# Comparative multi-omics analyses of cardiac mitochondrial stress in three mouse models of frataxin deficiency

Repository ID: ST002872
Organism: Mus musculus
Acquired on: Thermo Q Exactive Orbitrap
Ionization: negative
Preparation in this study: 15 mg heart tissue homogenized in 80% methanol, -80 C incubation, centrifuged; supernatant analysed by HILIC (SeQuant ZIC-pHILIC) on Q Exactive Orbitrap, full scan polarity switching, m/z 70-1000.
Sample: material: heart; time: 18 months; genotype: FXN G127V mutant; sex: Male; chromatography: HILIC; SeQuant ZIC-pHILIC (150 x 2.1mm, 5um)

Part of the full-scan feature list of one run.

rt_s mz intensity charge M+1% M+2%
1042 119.025 1.8e4 - - -
1043 434.928 1.1e4 - - -
1043 181.947 9.7e3 - - -
1044 161.024 3.8e4 - - -
1044 177.048 2.9e4 - - -
1044 446.964 1.5e4 - - -
1044 183.066 1.3e4 - - -
1044 154.023 1.3e4 - - -
1046 121.031 9.0e4 - - -
1046 109.029 7.2e4 - - -
1046 94.030 7.0e4 - - -
1046 150.001 2.5e4 - - -
1046 141.023 1.9e4 - - -
1046 114.030 1.7e4 - - -
1046 83.014 1.2e4 - - -
1046 174.019 1.1e4 - - -
1047 177.033 3.3e4 - - -
1047 120.035 3.1e4 - - -
1047 345.015 1.9e4 - - -
1047 142.996 1.7e4 - - -
1047 197.057 1.5e4 - - -
1047 177.055 1.3e4 - - -
1047 128.072 1.3e4 - - -
1047 258.913 1.3e4 - - -
1047 469.029 1.1e4 - - -
1047 196.025 1.1e4 - - -
1049 143.991 5.9e4 1 18 -
1049 181.009 5.4e4 - - -
1049 246.981 5.0e4 - - -
1049 364.961 3.6e4 - - -
1049 204.971 2.4e4 - - -
1049 128.031 1.6e4 - - -
1049 286.974 1.3e4 - - -
1050 305.023 6.9e4 - - -
1050 282.958 6.7e4 - - -
1050 152.046 3.6e4 - - -
1050 381.009 3.5e4 - - -
1050 387.026 2.7e4 - - -
1050 180.017 2.4e4 - - -
1050 235.953 1.2e4 - - -
